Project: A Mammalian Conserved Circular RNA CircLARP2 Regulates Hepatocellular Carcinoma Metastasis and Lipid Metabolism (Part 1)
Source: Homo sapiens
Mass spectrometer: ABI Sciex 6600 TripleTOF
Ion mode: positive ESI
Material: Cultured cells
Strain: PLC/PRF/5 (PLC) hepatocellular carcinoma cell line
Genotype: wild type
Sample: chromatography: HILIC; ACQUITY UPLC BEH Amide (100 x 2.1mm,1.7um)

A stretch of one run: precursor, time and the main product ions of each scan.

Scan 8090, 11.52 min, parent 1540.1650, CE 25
{"msms": [[86.097, 3], [125.000, 1], [184.073, 100], [185.077, 2], [629.548, 4], [762.600, 1], [770.603, 2], [788.615, 9], [812.614, 6], [838.631, 5]]}

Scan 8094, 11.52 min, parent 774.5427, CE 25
{"msms": [[86.097, 3], [125.000, 2], [164.008, 1], [184.073, 100], [185.076, 15], [186.077, 5], [633.521, 1], [731.497, 2]]}

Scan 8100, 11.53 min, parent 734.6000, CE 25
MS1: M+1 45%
{"msms": [[86.097, 3], [125.000, 1], [184.073, 100], [593.540, 1], [734.605, 5]]}

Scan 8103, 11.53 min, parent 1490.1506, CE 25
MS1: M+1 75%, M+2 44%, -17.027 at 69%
{"msms": [[86.097, 2], [184.073, 100], [185.076, 2], [591.533, 4], [617.549, 5], [744.589, 1], [746.604, 2], [762.599, 3], [788.615, 19]]}

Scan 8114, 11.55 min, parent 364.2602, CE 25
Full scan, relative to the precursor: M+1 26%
{"msms": [[84.081, 2], [266.284, 79], [364.260, 100]]}

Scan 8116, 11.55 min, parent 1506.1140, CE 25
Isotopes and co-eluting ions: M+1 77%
{"msms": [[95.086, 4], [184.073, 100], [185.076, 4], [307.299, 3], [339.289, 29], [361.273, 14], [362.276, 7], [387.288, 37], [390.276, 11], [392.292, 20], [393.295, 4], [587.538, 3], [637.555, 4], [746.605, 4]]}

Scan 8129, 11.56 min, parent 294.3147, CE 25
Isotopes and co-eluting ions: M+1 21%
{"msms": [[84.081, 1], [294.315, 100]]}

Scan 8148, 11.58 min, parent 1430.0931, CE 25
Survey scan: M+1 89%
{"msms": [[81.070, 3], [95.086, 3], [121.101, 3], [135.117, 2], [279.268, 3], [311.257, 6], [313.273, 5], [339.288, 100], [364.260, 14], [390.276, 23], [392.291, 2], [561.523, 6], [587.539, 8], [728.559, 3]]}

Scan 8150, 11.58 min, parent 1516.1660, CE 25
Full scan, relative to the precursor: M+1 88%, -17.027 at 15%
{"msms": [[86.097, 2], [125.000, 1], [184.073, 100], [185.077, 2], [788.615, 19], [814.638, 2]]}

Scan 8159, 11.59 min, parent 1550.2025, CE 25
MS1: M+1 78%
{"msms": [[86.097, 4], [104.107, 1], [125.000, 1], [184.073, 100], [185.076, 2], [198.089, 2], [762.599, 10], [788.615, 11], [1550.209, 4]]}

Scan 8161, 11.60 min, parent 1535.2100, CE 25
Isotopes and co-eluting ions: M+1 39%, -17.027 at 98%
{"msms": [[86.097, 4], [104.107, 1], [125.000, 1], [184.073, 100], [185.076, 7], [198.089, 2], [746.604, 6], [747.608, 6], [772.620, 2], [773.624, 2], [788.615, 4], [789.618, 4], [807.635, 1], [1535.214, 5]]}

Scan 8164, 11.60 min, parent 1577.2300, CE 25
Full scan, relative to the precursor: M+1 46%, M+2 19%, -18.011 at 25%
{"msms": [[86.097, 4], [104.107, 1], [125.000, 2], [184.073, 100], [185.076, 7], [198.089, 2], [788.614, 9], [789.618, 9], [1577.226, 3]]}

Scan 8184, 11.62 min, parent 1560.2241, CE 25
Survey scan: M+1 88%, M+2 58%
{"msms": [[86.097, 4], [104.107, 1], [125.000, 1], [184.073, 100], [185.076, 2], [198.089, 2], [746.605, 2], [772.621, 8], [788.614, 5], [810.595, 1], [814.630, 1], [1560.224, 3]]}

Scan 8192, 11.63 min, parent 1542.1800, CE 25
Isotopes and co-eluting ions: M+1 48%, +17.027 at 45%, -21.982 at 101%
{"msms": [[86.097, 5], [146.982, 3], [184.073, 100], [185.077, 4], [627.532, 2], [746.605, 2], [751.523, 2], [754.569, 2], [784.586, 2], [788.615, 3], [789.619, 3], [790.624, 2], [810.597, 5], [814.631, 11]]}

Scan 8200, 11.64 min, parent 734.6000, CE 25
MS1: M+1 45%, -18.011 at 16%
{"msms": [[86.097, 3], [125.000, 1], [184.073, 100], [185.076, 2], [734.604, 5]]}

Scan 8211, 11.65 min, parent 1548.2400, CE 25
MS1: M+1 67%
{"msms": [[86.097, 4], [104.107, 1], [125.000, 2], [184.073, 100], [185.076, 6], [198.089, 2], [759.620, 2], [760.615, 5], [788.615, 5], [789.618, 3], [1548.226, 2]]}

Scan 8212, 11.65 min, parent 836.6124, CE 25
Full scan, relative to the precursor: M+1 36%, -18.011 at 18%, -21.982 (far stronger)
{"msms": [[83.086, 1], [86.097, 24], [95.086, 2], [125.000, 2], [146.981, 67], [184.073, 100], [185.077, 2], [265.252, 1], [293.283, 1], [467.253, 3], [631.564, 22], [653.547, 71], [777.538, 47], [836.613, 63]]}

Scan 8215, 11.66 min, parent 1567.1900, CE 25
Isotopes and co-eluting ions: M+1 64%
{"msms": [[86.097, 8], [146.982, 3], [184.073, 100], [185.076, 7], [198.089, 5], [504.344, 4], [506.359, 2], [788.614, 8], [789.619, 8], [807.630, 2], [810.594, 3], [814.631, 3], [815.633, 3], [1567.201, 2]]}

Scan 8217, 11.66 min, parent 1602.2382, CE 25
{"msms": [[86.097, 4], [104.107, 1], [125.000, 2], [184.073, 100], [198.089, 2], [788.615, 10], [814.630, 10], [1602.237, 3]]}

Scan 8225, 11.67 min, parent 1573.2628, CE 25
{"msms": [[86.097, 4], [104.107, 2], [125.000, 2], [184.073, 100], [185.076, 2], [198.089, 2], [759.619, 1], [785.651, 3], [788.615, 5], [814.630, 2], [1573.246, 2]]}

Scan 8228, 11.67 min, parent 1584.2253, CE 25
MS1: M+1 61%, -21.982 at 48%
{"msms": [[86.097, 4], [104.107, 1], [125.000, 1], [146.981, 1], [184.073, 100], [198.089, 2], [788.614, 11], [796.619, 10], [810.602, 2], [1584.227, 3]]}

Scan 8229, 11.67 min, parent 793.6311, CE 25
{"msms": [[86.097, 7], [95.086, 2], [125.000, 2], [184.073, 100], [185.076, 36], [186.077, 42], [187.081, 14], [188.082, 5], [378.277, 2], [379.280, 2], [415.320, 7], [416.323, 10], [652.541, 3], [793.630, 11]]}

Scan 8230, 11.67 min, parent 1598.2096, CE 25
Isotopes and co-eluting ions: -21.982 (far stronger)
{"msms": [[86.097, 19], [146.981, 39], [184.073, 31], [198.089, 7], [467.253, 2], [605.549, 16], [627.531, 51], [751.523, 44], [784.606, 2], [802.630, 4], [810.596, 100], [811.597, 2], [814.630, 1], [1598.208, 6]]}

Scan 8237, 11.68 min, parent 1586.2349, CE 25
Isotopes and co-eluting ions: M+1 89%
{"msms": [[86.097, 5], [104.107, 2], [184.073, 100], [185.076, 6], [198.089, 3], [504.344, 2], [772.620, 3], [788.615, 4], [789.618, 3], [790.621, 2], [797.623, 3], [798.633, 5], [814.630, 2], [1586.240, 3]]}

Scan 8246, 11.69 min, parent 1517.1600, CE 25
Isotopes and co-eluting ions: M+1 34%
{"msms": [[86.097, 2], [104.107, 1], [184.073, 100], [185.076, 6], [308.065, 2], [758.605, 2], [759.617, 1], [788.614, 10], [789.618, 11], [814.633, 2], [815.634, 2]]}

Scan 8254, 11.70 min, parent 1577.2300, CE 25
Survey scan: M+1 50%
{"msms": [[86.097, 4], [104.107, 1], [125.000, 1], [184.073, 100], [185.076, 6], [198.089, 2], [788.614, 14], [789.617, 14], [1577.225, 5]]}

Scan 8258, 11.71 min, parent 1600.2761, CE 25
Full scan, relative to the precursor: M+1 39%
{"msms": [[86.097, 6], [146.981, 4], [184.073, 100], [185.076, 6], [198.089, 3], [627.531, 2], [628.534, 3], [752.527, 2], [788.614, 4], [789.618, 4], [810.596, 3], [811.594, 5], [812.604, 3], [1600.263, 2]]}

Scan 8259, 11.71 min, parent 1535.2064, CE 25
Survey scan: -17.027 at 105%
{"msms": [[86.097, 3], [104.107, 1], [125.000, 1], [184.073, 100], [185.076, 7], [198.089, 2], [746.603, 7], [747.607, 7], [788.614, 4], [789.618, 4], [1535.213, 4]]}

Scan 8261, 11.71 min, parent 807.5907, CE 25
{"msms": [[86.097, 47], [146.981, 14], [184.073, 61], [185.076, 8], [504.344, 84], [505.347, 11], [506.360, 62], [507.363, 8], [605.549, 26], [624.567, 100], [665.454, 16], [666.284, 9], [748.558, 76], [767.486, 10]]}

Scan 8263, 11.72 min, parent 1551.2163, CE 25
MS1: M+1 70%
{"msms": [[86.097, 4], [104.107, 1], [125.000, 1], [184.073, 100], [185.076, 10], [186.077, 2], [198.088, 2], [761.618, 1], [762.601, 6], [763.603, 5], [788.614, 5], [789.618, 6], [790.621, 1], [1551.215, 4]]}

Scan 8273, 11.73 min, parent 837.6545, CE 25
{"msms": [[86.097, 30], [87.100, 3], [146.981, 99], [147.985, 5], [184.073, 100], [185.077, 12], [467.251, 3], [468.255, 2], [631.567, 4], [632.568, 30], [653.547, 12], [654.550, 92], [777.538, 5], [778.542, 63]]}

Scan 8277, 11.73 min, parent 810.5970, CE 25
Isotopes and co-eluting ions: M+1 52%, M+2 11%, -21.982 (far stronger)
{"msms": [[81.070, 1], [83.086, 2], [86.097, 29], [95.086, 2], [97.101, 2], [109.101, 2], [146.981, 100], [184.073, 30], [265.251, 2], [467.253, 5], [605.549, 33], [627.531, 87], [751.523, 61], [810.596, 71]]}

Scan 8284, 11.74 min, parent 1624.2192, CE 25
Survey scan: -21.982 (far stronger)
{"msms": [[86.097, 31], [146.981, 57], [184.073, 100], [185.076, 8], [198.088, 11], [605.549, 14], [627.531, 40], [631.564, 11], [653.546, 45], [751.523, 36], [777.539, 35], [810.596, 80], [836.612, 80], [1624.228, 10]]}

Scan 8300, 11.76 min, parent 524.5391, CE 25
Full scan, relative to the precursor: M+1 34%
{"msms": [[83.086, 3], [86.097, 3], [97.101, 3], [104.107, 50], [111.117, 2], [184.073, 66], [256.263, 30], [258.110, 1], [268.299, 100], [286.310, 20], [341.305, 2], [506.359, 9], [506.529, 56], [524.540, 23]]}

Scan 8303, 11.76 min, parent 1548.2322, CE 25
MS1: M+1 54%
{"msms": [[86.097, 4], [104.107, 1], [125.000, 1], [184.073, 100], [185.076, 3], [198.088, 2], [734.604, 1], [759.615, 1], [760.612, 8], [788.614, 7], [789.618, 2], [1548.219, 3]]}

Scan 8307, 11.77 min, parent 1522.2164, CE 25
{"msms": [[86.097, 3], [104.107, 1], [125.000, 1], [184.073, 100], [185.076, 1], [198.089, 2], [734.604, 15], [788.615, 8], [1522.208, 5]]}

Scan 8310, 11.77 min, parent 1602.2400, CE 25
{"msms": [[86.097, 4], [104.107, 1], [125.000, 2], [184.073, 100], [185.076, 1], [198.089, 2], [788.615, 10], [814.630, 9], [1602.240, 3]]}

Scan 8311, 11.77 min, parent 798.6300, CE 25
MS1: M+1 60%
{"msms": [[86.097, 4], [125.000, 1], [184.073, 100], [185.077, 2], [657.571, 2], [798.636, 5]]}

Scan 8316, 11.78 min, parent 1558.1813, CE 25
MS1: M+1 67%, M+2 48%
{"msms": [[86.097, 3], [125.000, 1], [184.073, 100], [185.076, 1], [770.604, 2], [788.614, 19]]}

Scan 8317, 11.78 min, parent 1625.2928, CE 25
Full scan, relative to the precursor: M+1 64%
{"msms": [[86.097, 7], [146.981, 8], [184.073, 100], [198.089, 3], [627.531, 3], [628.533, 2], [653.546, 3], [654.550, 3], [751.523, 3], [810.597, 6], [811.609, 5], [814.630, 8], [836.613, 5], [837.616, 6]]}

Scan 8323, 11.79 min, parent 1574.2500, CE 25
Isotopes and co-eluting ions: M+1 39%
{"msms": [[86.097, 4], [104.107, 2], [125.000, 2], [184.073, 100], [185.076, 5], [198.089, 2], [760.613, 2], [785.650, 2], [786.643, 2], [788.614, 4], [789.617, 3], [814.630, 2], [1574.244, 3]]}

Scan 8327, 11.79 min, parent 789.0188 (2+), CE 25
{"msms": [[86.097, 2], [125.000, 1], [184.073, 100], [185.076, 1]]}

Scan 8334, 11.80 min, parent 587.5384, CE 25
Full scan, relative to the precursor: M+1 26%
{"msms": [[79.055, 30], [81.070, 90], [83.086, 50], [93.070, 41], [95.086, 100], [97.065, 42], [97.101, 47], [107.086, 35], [109.101, 62], [121.101, 58], [135.117, 50], [279.268, 31], [307.299, 90], [587.536, 51]]}

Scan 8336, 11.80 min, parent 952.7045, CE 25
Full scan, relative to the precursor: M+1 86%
{"msms": [[85.029, 3], [91.039, 2], [250.252, 11], [252.268, 9], [262.252, 99], [264.268, 100], [280.263, 9], [282.279, 11], [598.591, 6], [610.591, 29], [612.606, 15], [628.601, 31], [790.654, 2], [952.707, 44]]}

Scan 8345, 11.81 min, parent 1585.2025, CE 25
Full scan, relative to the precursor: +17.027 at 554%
{"msms": [[86.097, 5], [104.107, 2], [146.981, 2], [184.073, 100], [185.076, 6], [198.089, 3], [788.614, 4], [789.617, 3], [796.618, 2], [797.622, 2], [810.596, 2], [814.640, 5], [815.644, 5], [1585.214, 2]]}

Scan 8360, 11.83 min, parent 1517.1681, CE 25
{"msms": [[86.097, 3], [104.107, 1], [184.073, 100], [185.076, 6], [341.304, 1], [605.548, 3], [606.552, 3], [629.549, 2], [630.551, 2], [747.601, 1], [788.614, 7], [789.619, 8], [814.657, 1], [815.658, 2]]}

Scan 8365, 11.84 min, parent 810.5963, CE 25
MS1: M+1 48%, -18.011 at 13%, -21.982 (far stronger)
{"msms": [[81.070, 1], [83.086, 1], [86.097, 28], [95.086, 2], [109.101, 2], [146.981, 100], [184.073, 42], [265.253, 2], [267.267, 1], [467.252, 4], [605.549, 33], [627.531, 92], [751.523, 67], [810.597, 82]]}

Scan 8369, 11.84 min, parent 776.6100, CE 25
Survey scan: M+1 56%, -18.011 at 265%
{"msms": [[86.097, 3], [125.000, 1], [184.073, 100], [185.076, 2], [385.273, 2], [652.589, 1], [776.615, 7]]}

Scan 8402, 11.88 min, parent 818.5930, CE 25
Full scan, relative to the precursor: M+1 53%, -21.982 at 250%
{"msms": [[81.070, 2], [86.097, 6], [95.086, 2], [125.000, 2], [146.981, 4], [184.073, 100], [185.076, 24], [186.077, 21], [187.081, 4], [415.319, 2], [633.580, 35], [635.534, 2], [677.549, 2], [759.528, 7]]}

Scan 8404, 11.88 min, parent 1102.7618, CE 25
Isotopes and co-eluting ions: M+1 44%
{"msms": [[85.029, 3], [91.039, 3], [250.252, 30], [252.268, 9], [264.268, 100], [268.262, 3], [282.278, 11], [586.590, 5], [598.590, 22], [600.606, 10], [616.601, 30], [778.653, 4], [940.705, 5], [1102.758, 27]]}

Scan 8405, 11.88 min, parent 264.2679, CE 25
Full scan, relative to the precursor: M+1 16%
{"msms": [[82.066, 1], [264.268, 100]]}

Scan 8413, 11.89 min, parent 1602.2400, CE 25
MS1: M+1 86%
{"msms": [[86.097, 4], [104.107, 1], [125.000, 1], [146.981, 1], [184.073, 100], [185.076, 2], [198.088, 2], [788.614, 9], [810.597, 1], [814.631, 9], [1602.238, 3]]}

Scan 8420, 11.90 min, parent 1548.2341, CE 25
{"msms": [[86.097, 4], [104.107, 1], [125.000, 1], [146.981, 1], [184.073, 100], [185.076, 2], [198.088, 2], [627.533, 1], [760.616, 9], [788.614, 7], [810.596, 2], [1548.215, 4]]}

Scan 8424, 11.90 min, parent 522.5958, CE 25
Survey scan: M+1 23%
{"msms": [[184.073, 2], [522.596, 100]]}

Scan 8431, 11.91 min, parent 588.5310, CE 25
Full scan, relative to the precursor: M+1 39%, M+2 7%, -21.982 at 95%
{"msms": [[588.531, 100]]}

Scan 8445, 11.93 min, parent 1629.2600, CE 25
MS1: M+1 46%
{"msms": [[86.097, 5], [104.107, 1], [125.000, 1], [146.981, 2], [184.073, 100], [185.076, 6], [198.088, 2], [788.614, 2], [789.618, 2], [814.630, 8], [815.633, 8], [840.648, 2], [841.648, 2], [1629.256, 4]]}

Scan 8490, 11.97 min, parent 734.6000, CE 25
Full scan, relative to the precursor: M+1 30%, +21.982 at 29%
{"msms": [[86.097, 2], [125.000, 1], [184.073, 100], [185.076, 2], [734.602, 4]]}

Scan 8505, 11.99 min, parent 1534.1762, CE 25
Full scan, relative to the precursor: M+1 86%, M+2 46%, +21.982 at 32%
{"msms": [[86.097, 3], [125.000, 1], [184.073, 100], [185.077, 2], [605.550, 2], [746.606, 1], [788.615, 19], [1242.799, 1]]}

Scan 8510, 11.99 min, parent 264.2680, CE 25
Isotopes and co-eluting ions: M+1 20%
{"msms": [[82.066, 1], [264.268, 100]]}

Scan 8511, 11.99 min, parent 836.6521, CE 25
{"msms": [[86.097, 13], [125.000, 2], [146.981, 32], [184.073, 100], [631.565, 10], [653.546, 36], [777.538, 26]]}

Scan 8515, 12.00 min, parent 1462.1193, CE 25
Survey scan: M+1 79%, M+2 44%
{"msms": [[95.086, 3], [97.101, 2], [109.101, 2], [184.073, 2], [265.252, 3], [313.273, 4], [339.289, 18], [353.304, 11], [364.260, 4], [378.276, 6], [575.540, 4], [605.549, 100], [606.553, 2], [631.566, 2]]}

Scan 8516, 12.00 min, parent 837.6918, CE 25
{"msms": [[86.097, 7], [104.107, 1], [125.000, 2], [146.981, 10], [184.073, 100], [185.076, 5], [632.568, 3], [653.546, 1], [654.550, 11], [778.542, 7]]}

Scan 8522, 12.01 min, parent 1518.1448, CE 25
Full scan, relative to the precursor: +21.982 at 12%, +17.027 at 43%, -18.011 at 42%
{"msms": [[81.070, 2], [83.086, 2], [95.086, 3], [97.101, 2], [109.101, 2], [184.073, 8], [265.252, 4], [293.283, 2], [308.294, 2], [605.549, 88], [631.564, 100], [772.593, 2], [1225.824, 3], [1226.828, 15]]}

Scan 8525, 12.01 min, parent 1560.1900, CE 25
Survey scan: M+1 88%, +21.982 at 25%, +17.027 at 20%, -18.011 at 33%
{"msms": [[86.097, 3], [125.000, 1], [184.073, 100], [185.077, 2], [605.550, 1], [788.616, 3], [791.537, 1], [814.631, 19]]}

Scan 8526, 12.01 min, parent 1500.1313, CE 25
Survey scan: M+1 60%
{"msms": [[81.070, 3], [95.086, 3], [109.101, 2], [184.073, 2], [265.251, 2], [363.289, 32], [364.259, 4], [365.305, 2], [391.320, 12], [392.291, 12], [605.549, 100], [606.554, 3], [613.554, 5], [754.570, 3]]}

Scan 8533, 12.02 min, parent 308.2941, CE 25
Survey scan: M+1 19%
{"msms": [[308.294, 100]]}

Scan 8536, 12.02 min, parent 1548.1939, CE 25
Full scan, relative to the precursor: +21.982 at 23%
{"msms": [[86.097, 3], [125.000, 1], [184.073, 100], [185.076, 1], [338.965, 1], [605.550, 4], [760.599, 2], [788.616, 2], [802.630, 20], [1548.214, 1]]}

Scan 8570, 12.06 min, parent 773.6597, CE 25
{"msms": [[81.070, 3], [83.086, 3], [86.097, 3], [95.086, 4], [97.102, 3], [109.101, 2], [121.101, 2], [125.000, 2], [184.073, 100], [185.077, 11], [265.252, 2], [294.286, 2], [631.565, 5], [632.568, 76]]}

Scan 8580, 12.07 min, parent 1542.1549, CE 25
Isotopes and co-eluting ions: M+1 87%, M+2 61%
{"msms": [[120.966, 6], [164.008, 16], [184.073, 74], [369.335, 24], [605.549, 100], [606.555, 5], [654.553, 5], [655.564, 99], [768.552, 5], [769.554, 9], [770.557, 4], [794.563, 5], [795.570, 11], [796.603, 17]]}

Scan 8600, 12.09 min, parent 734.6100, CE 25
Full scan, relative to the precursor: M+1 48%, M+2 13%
{"msms": [[86.097, 3], [125.000, 1], [184.073, 100], [185.076, 3], [186.077, 1], [313.273, 7], [537.523, 4]]}

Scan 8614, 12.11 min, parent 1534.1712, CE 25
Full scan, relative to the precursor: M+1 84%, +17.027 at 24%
{"msms": [[86.097, 2], [125.000, 1], [184.073, 100], [185.076, 4], [605.551, 1], [746.603, 1], [787.638, 2], [788.615, 17]]}

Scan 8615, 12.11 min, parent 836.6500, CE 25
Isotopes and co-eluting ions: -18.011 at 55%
{"msms": [[86.097, 9], [125.000, 1], [146.981, 15], [184.073, 100], [185.077, 2], [341.305, 1], [631.564, 5], [653.546, 23], [777.539, 12]]}

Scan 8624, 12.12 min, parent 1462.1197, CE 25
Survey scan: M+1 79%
{"msms": [[81.070, 2], [83.086, 2], [95.086, 3], [97.101, 2], [184.073, 8], [265.252, 3], [325.273, 8], [339.289, 25], [353.305, 3], [378.276, 9], [392.291, 3], [575.539, 4], [605.549, 100], [746.583, 2]]}

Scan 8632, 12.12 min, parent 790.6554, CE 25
{"msms": [[86.097, 4], [125.000, 2], [184.073, 100], [185.076, 24], [186.077, 10], [250.252, 3], [262.252, 40], [264.268, 5], [280.263, 3], [605.551, 3], [610.590, 5], [612.607, 3], [628.602, 2], [790.664, 11]]}

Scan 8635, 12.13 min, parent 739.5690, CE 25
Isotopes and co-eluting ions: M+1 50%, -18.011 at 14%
{"msms": [[120.966, 1], [164.008, 2], [236.237, 7], [237.240, 4], [252.268, 1], [264.268, 12], [265.271, 9], [282.279, 1], [283.281, 1], [559.566, 2], [561.578, 1], [577.577, 1], [696.503, 2], [739.566, 100]]}

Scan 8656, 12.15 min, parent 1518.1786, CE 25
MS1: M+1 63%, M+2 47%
{"msms": [[86.097, 3], [125.000, 1], [184.073, 100], [198.088, 1], [605.549, 13], [631.564, 15], [746.604, 8], [772.620, 15], [1226.828, 2]]}

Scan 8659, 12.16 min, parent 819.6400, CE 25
{"msms": [[86.097, 4], [125.000, 2], [126.055, 3], [138.055, 2], [144.065, 3], [184.073, 100], [185.076, 12], [186.076, 8], [204.086, 13], [274.092, 3], [634.583, 4], [678.552, 2], [760.530, 2], [819.649, 6]]}

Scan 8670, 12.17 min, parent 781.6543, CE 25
{"msms": [[81.070, 4], [86.097, 6], [95.086, 4], [104.107, 2], [184.073, 100], [250.252, 2], [264.268, 5], [389.304, 21], [390.308, 25], [392.285, 6], [393.295, 6], [418.339, 3], [598.592, 4], [781.664, 11]]}

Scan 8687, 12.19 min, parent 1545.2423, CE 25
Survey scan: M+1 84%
{"msms": [[86.097, 3], [104.107, 1], [125.000, 1], [184.073, 100], [185.076, 4], [198.088, 2], [746.604, 2], [772.620, 8], [773.624, 8], [799.662, 2], [1545.240, 3]]}

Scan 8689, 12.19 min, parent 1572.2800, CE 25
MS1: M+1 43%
{"msms": [[86.097, 4], [104.107, 2], [125.000, 1], [184.073, 100], [185.076, 6], [198.089, 2], [772.619, 4], [773.624, 4], [799.660, 3], [800.667, 2], [1572.279, 2]]}

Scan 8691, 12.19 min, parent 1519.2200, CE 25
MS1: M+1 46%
{"msms": [[86.097, 3], [125.000, 1], [184.073, 100], [185.076, 6], [198.088, 2], [605.548, 2], [606.553, 1], [631.565, 2], [632.568, 1], [746.604, 6], [747.608, 5], [772.619, 6], [773.624, 7], [1519.220, 4]]}

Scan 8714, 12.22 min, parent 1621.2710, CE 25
{"msms": [[86.097, 7], [184.073, 100], [185.076, 5], [638.583, 6], [639.586, 5], [762.575, 7], [763.578, 6], [772.619, 4], [773.625, 3], [821.646, 7], [822.648, 8], [848.651, 5], [849.654, 6], [1621.276, 3]]}

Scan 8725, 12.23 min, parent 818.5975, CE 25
{"msms": [[86.097, 4], [104.107, 1], [125.000, 2], [184.073, 100], [185.077, 1], [186.078, 1], [413.305, 1], [633.581, 5], [759.526, 1]]}

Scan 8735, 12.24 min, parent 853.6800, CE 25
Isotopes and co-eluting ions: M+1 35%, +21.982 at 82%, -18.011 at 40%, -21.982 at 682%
{"msms": [[86.097, 16], [104.107, 2], [146.981, 11], [162.955, 2], [184.073, 67], [185.076, 19], [186.077, 12], [648.625, 1], [670.609, 100], [736.540, 2], [794.602, 40], [795.611, 2], [810.551, 1], [853.675, 50]]}

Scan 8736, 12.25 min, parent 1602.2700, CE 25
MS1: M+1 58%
{"msms": [[86.097, 5], [104.107, 2], [146.981, 4], [184.073, 100], [185.076, 9], [198.088, 3], [735.527, 6], [772.620, 2], [773.623, 3], [794.601, 7], [803.635, 2], [828.646, 2], [829.650, 3], [1602.268, 3]]}

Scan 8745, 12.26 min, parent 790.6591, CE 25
{"msms": [[86.097, 3], [184.073, 100], [185.076, 20], [186.077, 8], [250.253, 2], [252.268, 2], [262.252, 19], [264.268, 24], [282.279, 2], [605.549, 6], [610.591, 5], [612.606, 2], [628.602, 2], [790.657, 11]]}

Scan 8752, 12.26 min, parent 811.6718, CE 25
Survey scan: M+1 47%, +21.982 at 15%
{"msms": [[86.097, 8], [125.000, 2], [146.981, 6], [162.955, 8], [184.073, 100], [185.076, 4], [606.553, 2], [628.532, 5], [752.513, 13]]}

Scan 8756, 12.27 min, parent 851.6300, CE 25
{"msms": [[86.097, 5], [125.000, 2], [146.981, 6], [184.073, 100], [185.077, 14], [186.077, 2], [646.583, 2], [668.568, 6], [792.560, 4]]}

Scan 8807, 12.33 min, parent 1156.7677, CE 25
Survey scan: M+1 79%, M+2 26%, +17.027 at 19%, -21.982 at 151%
{"msms": [[994.714, 10], [1156.766, 100]]}

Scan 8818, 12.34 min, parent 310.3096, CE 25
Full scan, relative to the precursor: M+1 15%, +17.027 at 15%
{"msms": [[310.309, 100]]}

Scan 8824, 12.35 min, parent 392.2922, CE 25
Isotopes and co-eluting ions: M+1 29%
{"msms": [[84.081, 2], [149.023, 3], [150.027, 2], [294.315, 81], [392.291, 100]]}
